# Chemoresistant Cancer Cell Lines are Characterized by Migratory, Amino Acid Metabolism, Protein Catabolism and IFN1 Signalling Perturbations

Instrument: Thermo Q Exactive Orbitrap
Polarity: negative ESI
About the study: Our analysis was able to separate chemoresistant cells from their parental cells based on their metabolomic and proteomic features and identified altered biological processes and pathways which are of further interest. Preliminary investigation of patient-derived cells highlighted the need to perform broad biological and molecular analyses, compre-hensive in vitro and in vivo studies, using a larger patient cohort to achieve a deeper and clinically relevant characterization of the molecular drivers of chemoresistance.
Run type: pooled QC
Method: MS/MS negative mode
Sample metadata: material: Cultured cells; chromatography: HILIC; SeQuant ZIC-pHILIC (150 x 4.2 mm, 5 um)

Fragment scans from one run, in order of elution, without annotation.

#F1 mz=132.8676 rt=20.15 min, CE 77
71.014: 2%; 92.067: 1%; 115.003: 2%; 132.868: 100%

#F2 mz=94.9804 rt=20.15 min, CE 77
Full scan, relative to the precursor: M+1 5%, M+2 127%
75.962: 6%; 76.970: 100%; 77.969: 5%; 94.980: 46%

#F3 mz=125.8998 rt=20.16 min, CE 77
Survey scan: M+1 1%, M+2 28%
59.971: 1%; 64.076: 1%; 92.068: 2%; 97.017: 1%; 125.900: 100%

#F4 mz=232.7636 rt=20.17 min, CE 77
92.068: 4%; 132.868: 69%; 134.865: 100%

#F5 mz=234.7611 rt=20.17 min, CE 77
92.065: 7%; 92.070: 6%; 132.868: 21%; 134.865: 100%; 136.863: 49%; 220.146: 7%

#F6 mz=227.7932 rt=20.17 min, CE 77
92.066: 8%; 125.900: 84%; 126.903: 7%; 127.897: 100%; 194.967: 4%; 227.792: 8%

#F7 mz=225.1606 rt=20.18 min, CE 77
83.050: 7%; 123.902: 53%; 125.900: 100%; 127.897: 15%

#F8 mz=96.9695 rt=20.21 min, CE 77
78.959: 100%; 79.957: 5%; 96.969: 6%

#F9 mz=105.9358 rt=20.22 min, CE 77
51.373: 2%; 51.591: 2%; 59.996: 3%; 69.803: 2%; 76.181: 2%; 79.658: 2%; 87.925: 2%; 105.936: 100%

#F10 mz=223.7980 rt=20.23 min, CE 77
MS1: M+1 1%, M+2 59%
83.050: 6%; 123.902: 100%; 125.900: 99%; 223.797: 7%

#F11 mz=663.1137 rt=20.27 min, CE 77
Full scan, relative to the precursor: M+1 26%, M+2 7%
78.959: 17%; 88.056: 17%; 129.876: 16%; 166.048: 100%; 168.026: 20%; 190.114: 17%; 194.043: 66%; 238.033: 37%;
269.909: 16%; 395.863: 20%; 527.551: 17%

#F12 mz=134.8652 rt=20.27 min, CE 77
92.067: 1%; 107.039: 1%; 134.865: 100%
